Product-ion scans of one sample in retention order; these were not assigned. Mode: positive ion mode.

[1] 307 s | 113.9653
113.9632 ... 1000 / 90.9469 ... 302 / 100.9431 ... 196
108.9563 ... 73

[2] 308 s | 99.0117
87.0047 ... 1000 / 96.0095 ... 262 / 78.0015 ... 126
97.0080 ... 88

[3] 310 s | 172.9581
131.9280 ... 1000 / 149.9404 ... 818 / 150.9465 ... 100
132.9280 ... 97 / 153.9389 ... 84 / 98.9796 ... 82
172.9559 ... 82 / 133.9265 ... 74 / 89.0187 ... 68
151.9384 ... 63 / 132.0007 ... 58 / 142.0596 ... 58
131.9057 ... 55 / 167.9539 ... 47

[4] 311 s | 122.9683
113.9638 ... 1000 / 99.9474 ... 431 / 114.9650 ... 128
115.9448 ... 90 / 90.9428 ... 88 / 117.9571 ... 80
100.9501 ... 78 / 81.0382 ... 63 / 101.9510 ... 60
108.9561 ... 60 / 109.9417 ... 53 / 114.1007 ... 40

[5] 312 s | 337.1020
337.1053 ... 1000 / 251.9206 ... 94 / 313.8608 ... 86
320.2685 ... 86 / 313.9543 ... 78 / 129.9986 ... 75
236.2268 ... 75 / 268.1234 ... 70 / 115.9570 ... 68
198.8556 ... 65 / 335.2208 ... 65 / 281.9216 ... 57
149.9396 ... 49 / 301.0381 ... 49

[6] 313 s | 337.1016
337.1035 ... 1000 / 303.1906 ... 86 / 324.0230 ... 62
279.3470 ... 40 / 335.0520 ... 40 / 209.0805 ... 39
236.8405 ... 39 / 332.2177 ... 38 / 253.8883 ... 36
250.8988 ... 35 / 172.9561 ... 34 / 319.1691 ... 34
206.9382 ... 30 / 264.0987 ... 30

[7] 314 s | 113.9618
113.9633 ... 1000 / 90.9476 ... 526 / 100.9420 ... 189
74.9361 ... 27 / 80.9864 ... 24 / 91.9479 ... 21

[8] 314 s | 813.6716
184.0731 ... 1000 / 185.0802 ... 85 / 622.0273 ... 75
361.0654 ... 40 / 602.0139 ... 37 / 811.6795 ... 37
624.0297 ... 36 / 124.9998 ... 35 / 485.1217 ... 35
115.9564 ... 34 / 681.0474 ... 32 / 740.7409 ... 32

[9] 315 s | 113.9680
90.9477 ... 1000 / 100.9427 ... 509 / 108.9580 ... 112
91.9561 ... 48 / 91.0015 ... 43 / 100.9061 ... 30

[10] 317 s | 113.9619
113.9631 ... 1000 / 90.9477 ... 379 / 100.9427 ... 202
108.9573 ... 66

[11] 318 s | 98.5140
87.0048 ... 1000 / 77.9991 ... 107 / 79.0000 ... 81
88.9572 ... 62 / 88.0040 ... 56

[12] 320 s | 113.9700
90.9474 ... 1000 / 100.9421 ... 362 / 108.9579 ... 82
90.0001 ... 38

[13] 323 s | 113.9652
113.9632 ... 1000 / 90.9469 ... 533 / 100.9436 ... 308
108.9558 ... 63 / 99.0041 ... 25

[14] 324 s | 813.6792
184.0728 ... 1000 / 813.6803 ... 277 / 125.0003 ... 63
185.0776 ... 47 / 811.6682 ... 43 / 677.2515 ... 43
501.3570 ... 35 / 751.0016 ... 35 / 368.1965 ... 32
622.0102 ... 31 / 747.0025 ... 31

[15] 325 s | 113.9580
90.9480 ... 1000 / 100.9434 ... 387 / 108.9585 ... 150
90.0000 ... 47 / 91.9499 ... 33

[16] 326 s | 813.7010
184.0732 ... 1000 / 86.0952 ... 59 / 729.9384 ... 49
124.9969 ... 47 / 811.6683 ... 47 / 602.0260 ... 46
622.0278 ... 40 / 771.9598 ... 39 / 115.9594 ... 33
185.0736 ... 32 / 731.9291 ... 32 / 792.0576 ... 31

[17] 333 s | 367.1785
214.9864 ... 1000 / 367.1799 ... 780 / 196.9762 ... 412
178.9626 ... 329 / 212.9659 ... 233 / 216.9700 ... 233
200.9710 ... 220 / 230.9802 ... 211 / 215.9921 ... 209
232.9948 ... 166 / 285.0688 ... 155 / 303.0699 ... 137
194.9569 ... 130 / 180.9777 ... 115

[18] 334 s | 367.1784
367.1792 ... 1000 / 214.9828 ... 740 / 196.9766 ... 655
285.0645 ... 471 / 303.0748 ... 316 / 283.0733 ... 269
232.9951 ... 251 / 230.9803 ... 202 / 178.9624 ... 195
200.9684 ... 195 / 198.9551 ... 166 / 180.9797 ... 157
215.9851 ... 157 / 301.0948 ... 144

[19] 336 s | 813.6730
184.0727 ... 1000 / 124.9974 ... 92 / 185.0796 ... 80
811.6620 ... 42 / 115.9592 ... 34 / 602.0121 ... 34
479.7614 ... 33 / 622.0247 ... 32 / 196.0146 ... 30

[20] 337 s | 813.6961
184.0729 ... 1000 / 813.6845 ... 452 / 622.0165 ... 80
811.6684 ... 62 / 185.0756 ... 52 / 86.0979 ... 32
457.9857 ... 31

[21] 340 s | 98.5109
87.0040 ... 1000 / 96.0097 ... 663 / 77.9990 ... 258
97.0082 ... 103 / 82.9934 ... 99 / 81.9955 ... 51
90.9497 ... 44 / 95.0168 ... 44 / 90.9362 ... 37

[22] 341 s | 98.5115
87.0045 ... 1000 / 96.0088 ... 227 / 77.9993 ... 161
88.0074 ... 99 / 88.9534 ... 52 / 82.9931 ... 44
90.9533 ... 38

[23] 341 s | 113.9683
90.9480 ... 1000 / 100.9439 ... 504 / 108.9576 ... 78
92.0009 ... 41 / 91.9447 ... 40

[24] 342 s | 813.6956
184.0723 ... 1000 / 811.6708 ... 71 / 185.0757 ... 70
622.0245 ... 30

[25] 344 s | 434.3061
434.3057 ... 1000 / 425.8030 ... 496 / 425.2973 ... 251
237.9957 ... 209 / 264.2699 ... 201 / 426.3038 ... 197
256.0079 ... 184 / 425.4010 ... 150 / 184.0718 ... 120
274.0103 ... 103 / 370.2002 ... 101 / 254.0040 ... 93
411.4730 ... 88 / 133.0994 ... 86

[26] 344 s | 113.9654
113.9634 ... 1000 / 90.9478 ... 709 / 100.9431 ... 395
108.9578 ... 106 / 81.9946 ... 24

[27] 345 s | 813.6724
184.0731 ... 1000 / 813.6802 ... 288 / 185.0769 ... 103
124.9991 ... 55 / 811.6779 ... 49

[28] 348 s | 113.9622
113.9635 ... 1000 / 90.9474 ... 478 / 100.9424 ... 236
108.9563 ... 56 / 90.0027 ... 16

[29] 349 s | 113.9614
113.9631 ... 1000 / 90.9477 ... 551 / 100.9433 ... 333
108.9563 ... 51

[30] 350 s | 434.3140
425.2984 ... 1000 / 425.7999 ... 314 / 184.0721 ... 244
424.7940 ... 141 / 424.2916 ... 110 / 352.1850 ... 92
359.1890 ... 87 / 365.2077 ... 85 / 196.9277 ... 82
423.3136 ... 82 / 131.9764 ... 77 / 393.2132 ... 77
265.2745 ... 75 / 313.2079 ... 75

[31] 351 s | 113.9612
113.9632 ... 1000 / 90.9471 ... 387 / 100.9425 ... 206
108.9586 ... 52 / 91.0019 ... 44 / 91.9483 ... 22
104.9282 ... 15 / 89.9620 ... 13

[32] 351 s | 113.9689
90.9478 ... 1000 / 100.9439 ... 402 / 108.9578 ... 73

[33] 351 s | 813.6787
184.0734 ... 1000 / 813.6850 ... 308 / 185.0737 ... 57
125.0002 ... 56 / 729.9360 ... 33

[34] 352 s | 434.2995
434.3048 ... 1000 / 425.7957 ... 370 / 184.0726 ... 285
425.3040 ... 245 / 424.2975 ... 198 / 255.9976 ... 176
237.9870 ... 172 / 426.3055 ... 166 / 109.0996 ... 129
282.8836 ... 122 / 196.9574 ... 119 / 86.0947 ... 116
331.1135 ... 116 / 264.2652 ... 107

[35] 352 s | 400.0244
377.0014 ... 1000 / 115.9597 ... 991 / 366.9991 ... 890
378.0020 ... 602 / 346.9909 ... 560 / 356.9952 ... 538
133.9690 ... 473 / 368.0011 ... 465 / 357.9953 ... 267
378.9966 ... 209 / 347.9859 ... 184 / 345.9918 ... 170
247.9362 ... 169 / 113.9634 ... 162

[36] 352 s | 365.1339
365.1356 ... 1000 / 243.0342 ... 99 / 282.8845 ... 89
341.1943 ... 83 / 355.9998 ... 80 / 180.9542 ... 77
218.8811 ... 77 / 260.9213 ... 74 / 324.1276 ... 74
214.9704 ... 68 / 257.0801 ... 68 / 223.8347 ... 65
252.9443 ... 65 / 289.0609 ... 62

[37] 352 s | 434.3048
434.3069 ... 1000 / 425.2941 ... 403 / 256.0024 ... 389
264.2700 ... 295 / 184.0733 ... 168 / 274.0120 ... 138
86.0920 ... 128 / 237.9882 ... 121 / 424.7924 ... 117
95.0864 ... 114 / 365.2079 ... 114 / 425.0641 ... 114
133.9693 ... 107 / 135.1178 ... 107

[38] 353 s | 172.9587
131.9320 ... 1000 / 149.9387 ... 433 / 133.9274 ... 171
90.9022 ... 92 / 150.9366 ... 81 / 132.0038 ... 72
172.9568 ... 59 / 132.9266 ... 54 / 150.9563 ... 54
151.9365 ... 49 / 167.9456 ... 48 / 152.9755 ... 44
158.9419 ... 39 / 136.8820 ... 38

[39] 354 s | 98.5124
87.0039 ... 1000 / 96.0084 ... 572 / 77.9992 ... 364
88.0021 ... 93 / 90.9478 ... 58 / 90.0111 ... 55
97.0016 ... 53 / 89.0011 ... 36 / 95.9810 ... 31

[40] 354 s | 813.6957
184.0728 ... 1000 / 813.6861 ... 353 / 185.0768 ... 71
811.6716 ... 36

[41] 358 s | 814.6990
184.0728 ... 1000 / 814.6876 ... 142 / 185.0761 ... 47
811.6613 ... 38 / 812.6741 ... 34

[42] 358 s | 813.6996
184.0733 ... 1000 / 811.6653 ... 72 / 125.0004 ... 53
185.0736 ... 38

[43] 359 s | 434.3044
434.3036 ... 1000 / 425.8031 ... 480 / 425.3022 ... 413
256.0028 ... 263 / 424.2866 ... 231 / 196.9255 ... 166
184.0689 ... 158 / 426.2999 ... 147 / 424.8028 ... 139
406.7951 ... 137 / 265.2736 ... 134 / 262.2524 ... 121
264.2663 ... 105 / 379.2100 ... 102

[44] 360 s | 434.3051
434.3054 ... 1000 / 256.0003 ... 277 / 425.3030 ... 273
424.2958 ... 268 / 425.8013 ... 212 / 237.9930 ... 187
264.2624 ... 158 / 196.9277 ... 135 / 426.0549 ... 114
308.8656 ... 110 / 184.0720 ... 100 / 188.9226 ... 93
257.0094 ... 82 / 236.0933 ... 77

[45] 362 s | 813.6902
184.0728 ... 1000 / 813.6835 ... 227 / 185.0753 ... 65
125.0002 ... 33

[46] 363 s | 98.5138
87.0028 ... 1000 / 96.0097 ... 160 / 78.0008 ... 109
90.9440 ... 77 / 93.9803 ... 74 / 95.0137 ... 74
97.0088 ... 71 / 94.1057 ... 47

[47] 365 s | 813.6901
184.0734 ... 1000 / 813.6848 ... 268 / 185.0756 ... 46
811.6664 ... 42 / 729.9392 ... 34

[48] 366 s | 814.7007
184.0729 ... 1000 / 124.9990 ... 78 / 185.0777 ... 55

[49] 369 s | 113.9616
113.9626 ... 1000 / 90.9472 ... 701 / 100.9436 ... 307
108.9589 ... 57 / 100.0063 ... 25

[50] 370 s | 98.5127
87.0041 ... 1000 / 96.0087 ... 423 / 77.9998 ... 295
97.0072 ... 95 / 82.9963 ... 71 / 90.9491 ... 56
88.0977 ... 50 / 88.0036 ... 44 / 86.0088 ... 41
87.1151 ... 33 / 76.9983 ... 30

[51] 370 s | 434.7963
425.2964 ... 1000 / 184.0739 ... 733 / 237.9897 ... 723
256.0020 ... 595 / 264.2648 ... 549 / 424.2841 ... 502
425.8032 ... 431 / 214.9418 ... 277 / 178.9108 ... 256
262.2541 ... 246 / 426.2997 ... 246 / 236.0044 ... 220
265.2523 ... 220 / 229.9860 ... 205

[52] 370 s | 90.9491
88.0030 ... 1000 / 87.0047 ... 608 / 78.9951 ... 459
89.0035 ... 338 / 79.9939 ... 230 / 77.9967 ... 209

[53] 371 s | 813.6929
184.0730 ... 1000 / 813.6832 ... 239 / 185.0755 ... 67
124.9986 ... 59 / 811.6636 ... 41

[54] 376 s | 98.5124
87.0044 ... 1000 / 96.0097 ... 229 / 97.0106 ... 127
77.9992 ... 99 / 82.9973 ... 55 / 78.9969 ... 32

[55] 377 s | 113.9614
113.9634 ... 1000 / 90.9476 ... 472 / 100.9423 ... 222
108.9572 ... 22

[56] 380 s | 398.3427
115.9591 ... 1000 / 377.0009 ... 957 / 366.9974 ... 937
133.9695 ... 667 / 356.9963 ... 552 / 367.9960 ... 245
229.9200 ... 201 / 377.9994 ... 180 / 346.9878 ... 174
357.9935 ... 174 / 335.9914 ... 166 / 74.9330 ... 152
387.0054 ... 138 / 366.0043 ... 116

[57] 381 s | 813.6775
184.0727 ... 1000 / 813.6865 ... 400 / 811.6699 ... 87
185.0743 ... 49 / 124.9970 ... 40

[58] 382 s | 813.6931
184.0733 ... 1000 / 813.6825 ... 389 / 185.0762 ... 59
124.9984 ... 58 / 811.6767 ... 50

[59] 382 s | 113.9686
90.9478 ... 1000 / 100.9427 ... 826 / 108.9584 ... 96
92.9514 ... 30

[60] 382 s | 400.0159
366.9967 ... 1000 / 377.0013 ... 885 / 115.9598 ... 861
356.9953 ... 542 / 133.9689 ... 451 / 378.0021 ... 310
367.9985 ... 278 / 357.9942 ... 202 / 346.9899 ... 174
369.0000 ... 138 / 335.9893 ... 116 / 378.9997 ... 109
247.9332 ... 107 / 358.9954 ... 104
